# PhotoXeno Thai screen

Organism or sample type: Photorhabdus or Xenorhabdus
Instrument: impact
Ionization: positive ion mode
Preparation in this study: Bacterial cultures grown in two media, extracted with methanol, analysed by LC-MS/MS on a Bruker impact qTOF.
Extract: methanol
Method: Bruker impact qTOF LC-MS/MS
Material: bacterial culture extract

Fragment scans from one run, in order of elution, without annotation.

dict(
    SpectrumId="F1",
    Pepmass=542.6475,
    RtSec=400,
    MZ=[102.066, 103.039, 123.060, 124.080, 133.085, 144.077, 146.094, 157.064, 158.067, 166.089, 177.113, 199.125, 221.137, 250.143],
    intensity=[41, 19, 23, 31, 100, 30, 37, 83, 21, 32, 54, 23, 30, 18]
)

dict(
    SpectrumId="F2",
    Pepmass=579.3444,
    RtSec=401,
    MZ=[102.066, 124.080, 133.085, 144.076, 146.093, 155.099, 166.090, 168.107, 177.112, 188.103, 199.125, 221.138, 243.151, 265.164],
    intensity=[29, 35, 100, 9, 25, 39, 8, 14, 74, 7, 29, 37, 26, 17]
)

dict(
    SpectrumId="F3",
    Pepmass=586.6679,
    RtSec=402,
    MZ=[102.066, 124.080, 133.085, 144.076, 155.098, 166.090, 177.112, 188.103, 199.126, 210.116, 221.138, 232.129, 254.142, 586.660],
    intensity=[24, 29, 100, 30, 22, 36, 60, 34, 18, 28, 24, 21, 15, 45]
)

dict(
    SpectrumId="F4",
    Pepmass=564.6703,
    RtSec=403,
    MZ=[102.067, 124.080, 133.085, 146.093, 155.099, 177.112, 190.120, 199.126, 221.139, 243.151, 265.163, 282.111, 287.125, 288.129],
    intensity=[25, 27, 100, 21, 30, 69, 11, 18, 39, 18, 14, 20, 37, 10]
)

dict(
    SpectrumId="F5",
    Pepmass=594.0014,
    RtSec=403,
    MZ=[102.066, 124.080, 133.085, 146.093, 155.099, 166.090, 168.107, 177.112, 188.102, 199.125, 221.139, 243.152, 265.165, 326.157],
    intensity=[29, 37, 100, 21, 44, 7, 11, 73, 7, 33, 39, 21, 20, 12]
)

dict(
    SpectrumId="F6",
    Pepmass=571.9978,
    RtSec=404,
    MZ=[102.066, 123.059, 133.086, 146.093, 155.098, 177.111, 188.102, 199.125, 221.138, 287.126, 288.129, 309.164, 326.156, 569.218],
    intensity=[60, 26, 100, 24, 29, 46, 33, 30, 38, 36, 37, 53, 52, 53]
)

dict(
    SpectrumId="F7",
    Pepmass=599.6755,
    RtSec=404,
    MZ=[102.067, 124.080, 133.085, 144.076, 146.093, 155.098, 166.090, 177.112, 188.103, 199.125, 210.115, 221.138, 232.129, 304.176],
    intensity=[20, 32, 100, 41, 20, 25, 54, 71, 44, 20, 24, 34, 19, 28]
)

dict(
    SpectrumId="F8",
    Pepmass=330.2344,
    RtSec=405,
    MZ=[105.068, 114.090, 117.070, 126.055, 142.085, 156.026, 157.029, 173.057, 186.121, 188.104, 204.135, 211.131, 326.158, 327.161],
    intensity=[17, 24, 17, 39, 22, 100, 19, 17, 18, 19, 17, 22, 54, 62]
)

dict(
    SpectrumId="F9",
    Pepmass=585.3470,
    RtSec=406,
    MZ=[104.051, 124.080, 131.049, 133.086, 134.043, 177.112, 280.100, 281.080, 281.102, 286.164, 303.099, 304.176, 305.177, 326.158],
    intensity=[13, 8, 63, 26, 30, 12, 100, 9, 24, 20, 8, 67, 14, 83]
)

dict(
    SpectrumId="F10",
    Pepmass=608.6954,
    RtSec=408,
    MZ=[102.067, 124.080, 133.085, 134.045, 146.093, 155.099, 177.112, 199.125, 221.139, 243.152, 286.165, 304.175, 305.178, 326.157],
    intensity=[5, 7, 25, 22, 6, 9, 20, 8, 9, 6, 17, 100, 19, 33]
)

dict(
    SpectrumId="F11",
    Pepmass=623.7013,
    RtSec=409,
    MZ=[102.066, 124.080, 133.085, 146.093, 155.099, 168.107, 177.112, 190.120, 199.125, 221.139, 243.151, 265.166, 309.191, 326.158],
    intensity=[34, 49, 100, 28, 39, 15, 84, 9, 37, 47, 26, 23, 11, 17]
)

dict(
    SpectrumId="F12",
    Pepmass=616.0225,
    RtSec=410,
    MZ=[102.067, 123.060, 124.080, 133.085, 144.075, 145.073, 146.093, 155.099, 166.090, 177.112, 188.103, 221.138, 265.165, 326.158],
    intensity=[20, 18, 43, 100, 27, 22, 32, 26, 35, 38, 18, 19, 18, 61]
)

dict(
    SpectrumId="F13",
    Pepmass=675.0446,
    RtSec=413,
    MZ=[102.067, 124.080, 133.086, 144.077, 155.098, 166.090, 177.112, 188.102, 210.116, 221.138, 232.129, 254.143, 265.165, 675.048],
    intensity=[25, 26, 100, 45, 19, 57, 62, 53, 24, 33, 26, 21, 19, 94]
)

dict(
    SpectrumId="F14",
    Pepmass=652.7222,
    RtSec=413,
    MZ=[102.066, 124.080, 133.085, 146.094, 155.098, 166.090, 168.106, 177.112, 199.125, 221.138, 243.152, 265.165, 309.192, 392.254],
    intensity=[24, 32, 100, 23, 28, 9, 10, 68, 40, 46, 29, 14, 9, 8]
)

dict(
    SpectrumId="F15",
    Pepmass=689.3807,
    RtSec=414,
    MZ=[102.066, 124.080, 133.085, 144.077, 146.093, 155.098, 166.090, 177.112, 188.104, 210.116, 221.138, 232.129, 265.164, 689.387],
    intensity=[19, 16, 100, 42, 15, 19, 41, 56, 36, 34, 30, 22, 17, 98]
)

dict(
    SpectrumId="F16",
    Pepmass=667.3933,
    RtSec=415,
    MZ=[102.066, 117.090, 124.080, 133.086, 146.093, 155.099, 168.106, 177.112, 190.119, 199.125, 221.138, 243.152, 265.165, 353.218],
    intensity=[32, 11, 33, 100, 20, 27, 11, 72, 8, 27, 36, 27, 12, 10]
)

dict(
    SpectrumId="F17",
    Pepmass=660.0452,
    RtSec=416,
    MZ=[102.066, 124.079, 133.085, 146.094, 166.091, 168.107, 177.112, 188.104, 210.113, 221.138, 232.131, 243.152, 265.165, 581.062],
    intensity=[70, 32, 100, 31, 54, 29, 57, 22, 24, 31, 31, 22, 25, 27]
)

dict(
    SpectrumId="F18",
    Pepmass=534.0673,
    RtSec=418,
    MZ=[102.067, 124.080, 133.085, 144.077, 146.093, 155.098, 166.089, 168.107, 177.112, 188.103, 199.125, 221.138, 243.151, 265.165],
    intensity=[47, 52, 100, 7, 34, 39, 8, 16, 73, 6, 31, 36, 17, 17]
)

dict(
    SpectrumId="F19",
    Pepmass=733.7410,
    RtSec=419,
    MZ=[102.066, 124.080, 133.085, 144.076, 166.090, 177.113, 188.104, 210.116, 221.138, 232.129, 254.142, 276.157, 731.759, 733.746],
    intensity=[23, 19, 100, 45, 52, 56, 33, 22, 28, 23, 27, 17, 18, 83]
)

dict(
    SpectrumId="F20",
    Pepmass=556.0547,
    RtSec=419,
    MZ=[102.066, 124.080, 133.085, 144.077, 146.093, 155.099, 166.090, 168.107, 177.112, 188.103, 199.125, 221.138, 243.151, 265.165],
    intensity=[37, 45, 100, 10, 29, 34, 11, 11, 67, 10, 24, 31, 14, 12]
)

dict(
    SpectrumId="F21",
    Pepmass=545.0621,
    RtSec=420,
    MZ=[102.066, 124.080, 133.085, 134.089, 146.093, 155.099, 168.107, 177.112, 190.120, 199.125, 221.138, 243.151, 265.165, 309.191],
    intensity=[41, 42, 100, 7, 31, 35, 18, 65, 9, 26, 31, 15, 12, 7]
)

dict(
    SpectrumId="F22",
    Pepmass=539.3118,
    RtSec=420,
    MZ=[102.066, 124.080, 133.085, 144.076, 146.093, 155.099, 166.090, 168.106, 177.112, 188.103, 199.125, 221.138, 243.151, 265.165],
    intensity=[41, 49, 100, 26, 36, 30, 23, 12, 51, 25, 23, 23, 14, 16]
)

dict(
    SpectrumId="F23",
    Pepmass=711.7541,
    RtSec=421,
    MZ=[102.067, 124.080, 133.085, 140.070, 146.093, 168.106, 177.112, 199.125, 221.139, 265.162, 267.137, 317.207, 339.188, 394.268],
    intensity=[22, 21, 100, 23, 40, 30, 66, 34, 43, 23, 23, 66, 23, 55]
)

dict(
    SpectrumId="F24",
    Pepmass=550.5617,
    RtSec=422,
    MZ=[102.066, 124.080, 133.086, 146.093, 155.098, 166.089, 168.107, 177.112, 188.103, 190.120, 199.124, 221.138, 243.151, 265.165],
    intensity=[39, 46, 100, 35, 24, 15, 20, 65, 23, 13, 19, 39, 12, 18]
)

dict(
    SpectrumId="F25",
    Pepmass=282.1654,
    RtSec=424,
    MZ=[105.032, 115.054, 190.077, 191.085, 192.093, 193.097, 202.077, 203.085, 204.091, 205.100, 219.079, 220.088, 221.092, 272.031],
    intensity=[6, 9, 8, 60, 95, 18, 17, 24, 13, 12, 10, 100, 22, 6]
)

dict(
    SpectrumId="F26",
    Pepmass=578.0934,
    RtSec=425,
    MZ=[102.066, 117.090, 124.080, 133.085, 146.094, 155.099, 166.090, 168.107, 177.112, 190.120, 199.126, 221.138, 243.152, 265.165],
    intensity=[44, 8, 43, 100, 32, 40, 8, 16, 58, 8, 23, 33, 12, 18]
)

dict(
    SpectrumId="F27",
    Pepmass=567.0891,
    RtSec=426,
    MZ=[102.067, 117.091, 124.080, 133.085, 144.077, 146.093, 155.098, 166.090, 168.107, 177.112, 199.125, 221.138, 265.165, 565.371],
    intensity=[49, 13, 46, 100, 16, 34, 26, 19, 30, 67, 16, 24, 16, 21]
)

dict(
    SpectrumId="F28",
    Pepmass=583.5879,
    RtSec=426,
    MZ=[102.067, 124.080, 133.085, 144.076, 146.093, 155.099, 166.090, 168.107, 177.112, 188.103, 199.125, 221.138, 265.164, 303.099],
    intensity=[32, 51, 100, 21, 32, 26, 13, 15, 64, 17, 24, 36, 14, 31]
)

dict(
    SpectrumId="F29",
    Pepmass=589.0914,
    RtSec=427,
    MZ=[102.067, 124.080, 133.085, 146.092, 155.099, 166.090, 168.106, 177.112, 190.119, 199.125, 221.139, 243.151, 265.164, 309.191],
    intensity=[36, 44, 100, 25, 38, 14, 13, 71, 7, 37, 35, 10, 21, 9]
)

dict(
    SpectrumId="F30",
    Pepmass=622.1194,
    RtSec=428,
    MZ=[102.066, 124.080, 133.085, 144.076, 146.093, 155.099, 166.090, 168.107, 177.112, 188.103, 199.125, 221.138, 243.152, 265.165],
    intensity=[38, 43, 100, 11, 32, 39, 11, 16, 71, 10, 30, 38, 20, 17]
)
